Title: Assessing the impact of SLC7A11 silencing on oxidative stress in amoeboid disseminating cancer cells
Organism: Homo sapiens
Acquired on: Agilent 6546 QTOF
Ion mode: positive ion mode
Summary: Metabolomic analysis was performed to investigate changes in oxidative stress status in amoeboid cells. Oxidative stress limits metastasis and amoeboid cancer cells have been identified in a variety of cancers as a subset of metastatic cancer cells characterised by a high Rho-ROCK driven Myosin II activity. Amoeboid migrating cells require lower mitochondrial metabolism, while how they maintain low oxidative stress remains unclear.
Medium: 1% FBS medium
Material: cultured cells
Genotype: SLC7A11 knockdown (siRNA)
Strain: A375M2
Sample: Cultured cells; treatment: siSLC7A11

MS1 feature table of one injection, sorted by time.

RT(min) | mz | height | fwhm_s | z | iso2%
16.98 | 224.236 | 7.8e3 | 9 | - | -
16.98 | 340.581 | 6.4e3 | 8 | - | -
16.98 | 339.819 | 6.3e3 | 8 | 3 | -
16.98 | 339.919 | 6.0e3 | 7 | 3 | -
16.98 | 340.669 | 5.7e3 | 7 | - | -
17.02 | 369.186 | 7.6e3 | 7 | - | -
17.05 | 374.324 | 6.2e3 | 6 | - | -
17.07 | 371.324 | 1.2e4 | 6 | 1 | -
17.07 | 277.176 | 8.6e3 | 6 | - | -
17.07 | 343.330 | 5.9e3 | 7 | - | -
17.08 | 490.358 | 1.4e4 | 4 | 1 | -
17.08 | 449.145 | 1.3e4 | 6 | - | -
17.08 | 103.955 | 1.3e4 | 278 | - | -
17.08 | 365.312 | 1.1e4 | 4 | - | -
17.08 | 316.319 | 9.6e3 | 4 | 1 | -
17.08 | 587.300 | 7.6e3 | 12 | 1 | -
17.08 | 298.309 | 6.4e3 | 5 | - | -
17.08 | 515.353 | 6.1e3 | 9 | 1 | -
17.08 | 393.306 | 5.5e3 | 6 | - | -
17.08 | 468.377 | 4.7e3 | 5 | - | -
17.10 | 372.308 | 7.3e3 | 4 | - | -
17.15 | 416.350 | 8.1e3 | 6 | 1 | -
17.17 | 513.263 | 9.5e3 | 14 | - | -
17.18 | 258.277 | 2.3e4 | 6 | 1 | -
17.18 | 456.196 | 7.3e3 | 11 | 1 | -
17.18 | 380.253 | 6.7e3 | 6 | - | -
17.18 | 898.320 | 5.5e3 | 9 | 1 | -
17.18 | 264.266 | 4.6e3 | 5 | - | -
17.18 | 481.252 | 4.5e3 | 8 | - | -
17.20 | 264.897 | 1.0e4 | 152 | - | -
17.20 | 349.181 | 5.8e3 | 101 | - | -
17.20 | 179.105 | 4.9e3 | 6 | - | -
17.22 | 319.055 | 1.8e4 | 8 | 1 | 15
17.22 | 311.304 | 9.2e3 | 6 | 1 | -
17.22 | 118.085 | 5.0e3 | 8 | - | -
17.22 | 355.242 | 4.8e3 | 8 | - | -
17.22 | 399.268 | 4.7e3 | 10 | - | -
17.23 | 423.196 | 5.4e3 | 7 | - | -
17.25 | 426.366 | 2.3e4 | 8 | 1 | -
17.25 | 448.348 | 1.0e4 | 8 | 1 | -
